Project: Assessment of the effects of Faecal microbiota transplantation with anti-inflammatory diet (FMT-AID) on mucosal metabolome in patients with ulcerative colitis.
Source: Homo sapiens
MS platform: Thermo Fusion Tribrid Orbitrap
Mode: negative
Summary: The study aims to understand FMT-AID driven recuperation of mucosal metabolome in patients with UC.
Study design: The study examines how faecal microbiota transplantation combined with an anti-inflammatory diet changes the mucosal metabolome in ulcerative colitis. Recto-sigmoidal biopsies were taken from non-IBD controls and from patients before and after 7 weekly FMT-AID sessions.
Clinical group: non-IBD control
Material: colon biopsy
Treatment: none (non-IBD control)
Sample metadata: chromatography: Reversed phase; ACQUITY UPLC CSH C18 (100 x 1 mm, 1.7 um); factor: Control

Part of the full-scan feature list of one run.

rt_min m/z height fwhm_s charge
8.36 169.087 5.6e4 12 -
8.36 608.240 5.3e4 11 1
8.36 267.044 4.4e4 92 2
8.36 423.091 3.9e4 14 -
8.36 222.002 1.5e4 23 -
8.36 255.085 1.5e4 9 -
8.36 345.109 1.2e4 32 -
8.36 285.135 8.8e3 82 -
8.39 277.067 9.1e4 9 -
8.39 259.119 8.9e4 12 -
8.39 271.050 8.6e4 9 -
8.39 125.097 7.8e4 9 -
8.39 943.534 4.8e4 7 -
8.39 189.056 4.7e4 9 -
8.39 91.013 3.7e4 23 -
8.39 260.093 2.3e4 7 -
8.39 287.023 2.0e4 7 -
8.39 318.135 2.0e4 16 -
8.39 266.018 1.7e4 75 -
8.39 431.229 1.6e4 32 -
8.42 275.045 2.3e4 7 -
8.42 237.113 2.2e4 11 -
8.42 281.062 1.6e4 11 -
8.42 175.025 1.5e4 53 -
8.42 208.098 8.4e3 12 -
8.42 174.987 7.2e3 37 -
8.42 247.119 6.4e3 14 -
8.45 243.124 5.6e4 11 -
8.45 987.561 4.4e4 7 -
8.45 266.036 3.2e4 82 -
8.45 255.124 3.0e4 23 -
8.45 99.081 2.5e4 7 -
8.45 228.010 2.2e4 7 -
8.45 291.146 1.8e4 16 -
8.45 230.065 1.7e4 9 -
8.45 255.114 1.1e4 12 -
8.45 295.118 1.0e4 14 -
8.48 202.997 7.2e4 87 2
8.48 209.118 2.8e4 7 -
8.48 315.135 2.6e4 12 -
8.48 233.057 1.9e4 91 -
8.48 151.026 7.7e3 9 -
8.48 255.233 7.3e3 27 -
8.51 204.067 3.9e4 7 -
8.51 211.098 3.2e4 16 -
8.51 772.338 2.2e4 16 1
8.51 252.088 1.5e4 9 -
8.51 141.092 1.2e4 9 -
8.51 254.917 9.9e3 21 -
8.51 274.109 9.5e3 16 -
8.51 375.166 9.1e3 7 -
8.51 251.031 8.2e3 25 -
8.51 205.087 7.4e3 34 -
8.54 162.056 5.3e4 11 -
8.54 253.051 2.7e4 5 -
8.54 145.923 2.4e4 357 -
8.54 289.129 1.8e4 23 -
8.54 506.243 1.4e4 12 -
8.54 254.054 1.3e4 43 -
8.54 253.919 1.2e4 171 -
8.54 132.948 9.4e3 103 -
8.54 246.577 9.3e3 28 -
8.54 401.218 8.1e3 18 -
8.54 207.968 7.9e3 25 -
8.57 286.095 9.6e4 9 1
8.57 275.150 7.4e4 9 -
8.57 99.926 6.8e4 183 -
8.57 140.986 6.1e4 197 -
8.57 146.923 4.5e4 71 -
8.57 231.052 2.9e4 89 -
8.57 194.046 2.6e4 9 -
8.57 225.113 2.5e4 44 -
8.57 352.119 1.9e4 14 -
8.57 385.138 1.3e4 7 -
8.57 366.135 1.2e4 23 -
8.57 287.612 1.2e4 43 -
8.57 172.958 8.8e3 16 -
8.57 299.924 8.2e3 23 -
8.57 187.061 7.4e3 18 -
8.57 73.029 6.7e3 12 -
8.60 214.145 7.9e4 7 -
8.60 396.891 1.3e4 82 -
8.60 248.073 1.2e4 21 -
8.60 452.923 1.2e4 114 -
8.60 238.078 1.1e4 50 -
8.60 255.033 1.1e4 64 -
8.60 331.130 9.2e3 36 -
8.63 199.098 1.1e5 11 -
8.63 173.118 1.0e5 9 -
8.63 310.931 1.0e5 217 -
8.63 378.919 5.7e4 185 -
8.63 319.176 4.9e4 7 -
8.63 372.902 2.8e4 211 -
8.63 244.972 2.6e4 48 -
8.63 209.095 2.5e4 44 -
8.63 133.923 2.3e4 137 -
8.63 198.932 1.9e4 69 -
8.63 155.071 1.9e4 27 -
8.63 273.135 1.9e4 28 -
8.63 245.103 1.5e4 11 -
8.63 238.932 1.4e4 66 -
8.63 315.128 1.4e4 57 -
8.63 514.894 1.3e4 178 -
8.63 394.891 1.3e4 34 -
8.63 202.072 1.2e4 274 -
8.63 115.076 1.2e4 11 -
8.63 260.902 1.1e4 75 -
8.63 117.925 1.0e4 52 -
8.63 299.919 9.7e3 66 -
8.63 262.070 9.1e3 20 -
8.63 246.062 9.0e3 46 -
8.63 271.119 8.0e3 11 -
8.63 174.961 6.7e3 18 -
8.66 447.130 7.7e4 12 1
8.66 189.113 7.7e4 11 -
8.66 316.948 5.6e4 41 -
8.66 232.561 3.6e4 94 -
8.66 246.075 3.1e4 57 -
8.66 195.066 2.4e4 11 -
8.66 322.887 2.0e4 39 -
8.66 180.030 1.7e4 389 -
8.66 237.125 1.7e4 9 -
8.66 272.093 1.5e4 28 -
8.66 332.150 1.5e4 14 -
8.66 319.167 1.3e4 11 -
8.66 306.919 1.2e4 66 -
8.66 300.902 1.1e4 23 -
8.66 112.988 1.0e4 20 -
8.66 217.145 9.7e3 18 -
8.66 259.934 9.0e3 21 -
8.66 136.040 8.3e3 14 -
8.66 182.989 7.2e3 20 -
8.66 341.124 7.2e3 11 -
8.66 224.999 7.1e3 18 -
8.66 196.011 7.0e3 18 -
8.66 371.901 6.2e3 12 -
8.69 248.961 1.1e5 210 -
8.69 134.061 5.5e4 14 -
8.69 152.035 5.3e4 14 -
8.69 329.114 5.1e4 11 -
8.69 288.124 4.4e4 9 -
8.69 232.000 4.2e4 48 -
8.69 227.090 3.5e4 9 -
8.69 113.989 2.9e4 350 -
8.69 245.140 2.9e4 25 -
8.69 241.108 2.8e4 12 -
8.69 446.906 2.5e4 172 -
8.69 384.936 2.4e4 32 -
8.69 328.904 2.4e4 44 -
8.69 301.120 1.9e4 20 -
8.69 246.038 1.9e4 11 -
8.69 293.078 1.5e4 73 -
8.69 239.093 1.2e4 43 -
8.69 213.964 1.1e4 69 -
8.69 130.928 1.1e4 23 -
8.69 320.886 1.0e4 53 -
8.69 390.874 1.0e4 114 -
8.69 180.900 8.7e3 73 -
8.69 330.899 8.6e3 36 -
8.69 236.026 7.8e3 32 -
8.72 131.944 1.1e5 126 -
8.72 345.156 8.6e4 12 1
8.72 269.140 4.7e4 14 -
8.72 194.924 4.0e4 188 -
8.72 102.932 3.0e4 116 -
8.72 248.093 2.2e4 11 -
8.72 440.889 2.1e4 34 -
8.72 223.028 1.8e4 11 -
8.72 304.119 1.6e4 12 -
8.72 262.912 1.3e4 151 -
8.72 283.119 1.1e4 37 -
8.72 100.926 1.0e4 92 -
8.72 167.071 9.5e3 66 -
8.72 237.062 9.3e3 64 -
8.72 257.919 6.9e3 14 -
8.75 313.120 1.0e5 12 1
8.75 258.916 2.6e4 41 -
8.75 91.055 2.4e4 85 -
8.75 214.109 1.6e4 16 -
8.75 224.062 1.3e4 55 -
8.75 258.077 1.2e4 12 -
8.75 207.066 1.2e4 34 -
8.75 195.030 9.4e3 37 -
8.75 136.892 8.6e3 34 -
8.75 231.553 6.9e3 23 -
8.78 116.921 1.1e5 132 -
8.78 113.926 5.1e4 132 -
8.78 251.129 3.7e4 9 -
8.78 118.927 3.0e4 46 -
8.78 343.213 2.2e4 27 -
8.78 185.038 2.1e4 78 -
8.78 329.176 1.8e4 7 -
8.78 343.130 1.6e4 7 -
8.78 326.904 1.5e4 41 -
8.78 102.933 1.5e4 195 -
8.78 114.990 1.2e4 332 -
8.78 195.103 1.0e4 7 -
8.78 187.040 1.0e4 9 -
8.78 159.030 9.9e3 20 -
8.78 183.030 9.0e3 34 -
8.78 359.161 7.7e3 18 -
8.78 244.098 7.5e3 7 -
8.78 393.172 6.3e3 16 -
8.81 491.138 9.0e4 7 1
8.81 223.095 8.6e4 7 -
8.81 422.182 7.6e4 7 -
8.81 395.163 5.6e4 7 -
8.81 764.352 4.8e4 7 -
8.81 98.939 4.4e4 133 -
8.81 260.916 3.4e4 149 -
8.81 88.004 9.7e3 43 -
8.81 142.929 9.3e3 34 -
8.81 266.538 7.4e3 14 -
8.84 371.244 3.8e4 9 -
8.84 257.166 1.8e4 9 -
8.84 409.224 1.7e4 14 -
8.84 379.188 1.3e4 9 -
8.84 265.108 1.3e4 21 -
8.84 243.947 1.3e4 268 -
8.84 257.049 8.9e3 32 -
8.84 232.044 6.9e3 9 -
8.87 387.239 8.2e4 9 1
8.87 110.976 5.1e4 107 -
8.87 185.118 2.4e4 28 -
8.87 232.993 2.1e4 46 -
8.87 271.109 2.1e4 11 -
8.87 367.159 1.7e4 27 -
8.87 158.064 1.5e4 9 -
8.87 259.155 1.4e4 34 -
8.87 309.175 1.2e4 25 -
8.87 389.255 1.2e4 9 -
8.87 271.155 1.2e4 44 -
8.87 130.929 1.2e4 23 -
8.87 243.160 1.1e4 27 -
8.87 208.054 1.1e4 462 -
8.87 277.145 7.5e3 14 -
8.87 233.001 7.0e3 11 -
8.90 248.980 1.0e5 12 -
8.90 128.950 5.4e4 101 -
8.90 303.086 4.6e4 7 -
8.90 378.204 4.4e4 7 -
8.90 213.015 2.3e4 36 -
8.90 148.919 2.0e4 242 -
8.90 289.166 1.9e4 7 -
8.90 355.176 1.5e4 18 -
8.90 277.065 1.5e4 18 -
8.90 313.177 1.3e4 21 -
8.90 267.124 1.2e4 37 -
8.90 159.947 1.2e4 43 -
8.90 148.939 1.0e4 126 -
8.90 101.941 9.3e3 43 -
8.90 234.077 9.3e3 7 -
8.90 112.988 9.2e3 18 -
8.90 145.942 8.5e3 34 -
8.90 163.897 5.9e3 16 -
8.93 192.929 8.9e4 220 -
8.93 267.109 8.2e4 7 -
8.93 173.118 7.1e4 11 -
8.93 385.187 6.1e4 7 -
8.93 239.129 4.9e4 11 -
8.93 146.923 4.6e4 73 -
8.93 339.182 4.2e4 9 -
8.93 207.012 3.7e4 53 -
8.93 241.145 2.3e4 21 -
8.93 480.310 2.3e4 32 -
8.93 345.228 1.7e4 14 -
8.93 302.198 1.5e4 11 -
8.93 375.158 1.2e4 7 -
8.93 181.087 1.2e4 52 -
8.93 68.996 9.6e3 62 -
8.93 176.952 7.9e3 21 -
8.96 101.934 1.1e5 149 -
8.96 228.161 1.0e5 7 -
8.96 223.098 8.2e4 9 -
8.96 173.926 4.7e4 50 -
8.96 240.051 4.0e4 11 -
8.96 91.005 3.8e4 37 -
8.96 286.109 3.5e4 11 -
8.96 129.936 3.3e4 48 -
8.96 407.208 2.8e4 9 -
8.96 257.140 2.4e4 46 -
8.96 141.092 1.6e4 7 -
8.96 160.976 1.3e4 277 -
8.96 98.025 9.5e3 52 -
8.96 100.932 7.7e3 25 -
8.96 215.093 6.7e3 12 -
8.99 183.103 8.9e4 9 -
8.99 213.113 7.9e4 9 -
8.99 283.155 6.7e4 12 -
8.99 302.140 4.4e4 12 1
8.99 227.090 3.7e4 9 -
8.99 117.919 2.7e4 133 -
8.99 209.118 2.2e4 9 -
8.99 413.218 1.8e4 12 -
8.99 399.203 1.8e4 14 -
8.99 552.368 1.5e4 34 -
8.99 208.098 1.4e4 9 -
8.99 295.155 1.2e4 12 -
8.99 379.156 1.1e4 25 -
8.99 476.278 1.0e4 14 -
8.99 514.285 1.0e4 20 -
8.99 451.302 8.9e3 7 -
8.99 190.051 8.5e3 43 -
8.99 485.241 8.4e3 11 -
8.99 415.234 8.2e3 12 -
8.99 281.140 7.4e3 23 -
8.99 205.012 7.2e3 11 -
8.99 71.014 7.2e3 36 -
8.99 187.061 7.1e3 23 -
9.02 469.246 9.5e4 11 1
9.02 463.161 7.0e4 20 -
9.02 353.161 5.7e4 7 -
9.02 371.244 5.7e4 9 -
9.02 166.051 4.6e4 14 -
9.02 90.994 4.1e4 23 -
9.02 431.135 3.9e4 9 -
9.02 287.150 3.4e4 11 -
9.02 417.156 3.0e4 16 -
9.02 195.066 2.8e4 12 -
9.02 406.151 2.6e4 9 -
9.02 440.135 2.4e4 12 -
9.02 477.140 2.0e4 7 -
9.02 318.135 1.4e4 7 -
9.02 231.160 1.2e4 27 -
9.02 479.156 1.2e4 44 -
9.02 357.109 1.2e4 9 -
9.02 309.102 9.7e3 39 -
9.02 178.957 9.2e3 20 -
9.02 183.066 7.0e3 21 -
9.05 418.235 1.1e5 7 1
9.05 372.229 7.0e4 7 -
9.05 253.108 6.1e4 11 -
9.05 341.114 4.8e4 14 -
9.05 504.181 4.6e4 5 -
9.05 500.279 4.2e4 25 1
9.05 272.187 3.8e4 7 -
9.05 483.235 3.0e4 9 -
9.05 209.082 2.7e4 9 -
9.05 262.109 2.5e4 9 -
9.05 478.294 1.9e4 34 -
9.05 166.998 1.5e4 123 -
9.05 413.255 1.4e4 14 -
9.05 343.176 1.2e4 11 -
9.05 525.303 1.1e4 36 -
9.05 237.113 1.0e4 11 -
9.05 299.031 9.2e3 9 -
9.05 301.166 8.6e3 43 -
9.05 293.060 8.4e3 14 -
9.05 163.025 6.7e3 18 -
9.07 311.081 8.6e4 7 -
9.07 375.097 7.8e4 9 -
9.07 464.315 3.9e4 28 -
9.07 197.020 2.7e4 9 -
9.07 336.124 2.7e4 11 -
9.07 640.291 2.2e4 12 -
9.07 221.118 1.9e4 16 -
9.07 299.104 1.8e4 27 -
9.07 381.228 1.5e4 12 -
9.07 205.087 9.7e3 18 -
9.07 114.019 8.9e3 23 -
9.07 169.014 8.8e3 108 -
9.07 133.014 8.4e3 21 -
9.10 203.129 7.7e4 9 -
9.10 169.087 7.2e4 11 -
9.10 313.202 4.8e4 11 -
9.10 327.135 3.9e4 7 -
9.10 417.213 2.3e4 9 -
9.10 273.171 2.0e4 14 -
9.10 365.197 2.0e4 16 -
9.10 522.284 1.6e4 28 -
9.10 642.363 1.4e4 25 -
9.10 281.176 1.4e4 9 -
9.10 528.310 1.2e4 20 -
9.10 285.171 1.1e4 21 -
9.10 232.932 1.1e4 60 -
9.10 103.003 7.1e3 25 -
9.13 362.172 1.1e5 5 -
9.13 204.957 3.3e4 32 -
9.13 289.070 2.8e4 9 -
9.13 235.098 2.4e4 9 -
9.13 218.972 1.6e4 48 -
9.13 267.088 1.5e4 55 -
9.13 277.145 1.3e4 11 -
9.13 255.073 1.2e4 9 -
9.13 353.198 1.2e4 12 -
9.13 281.070 9.8e3 11 -
9.16 419.185 3.2e4 5 -
9.16 237.114 2.0e4 7 -
9.16 393.240 1.3e4 9 -
9.16 84.990 1.3e4 128 -
9.16 625.262 9.7e3 7 -
9.16 228.124 9.3e3 14 -
9.16 166.994 8.9e3 14 -
9.16 128.975 8.0e3 9 -
9.16 197.043 7.5e3 14 -
9.16 257.919 7.5e3 28 -
9.16 90.996 7.4e3 14 -
9.16 315.218 7.1e3 9 -
9.16 154.996 6.2e3 12 -
9.19 154.974 1.1e5 21 -
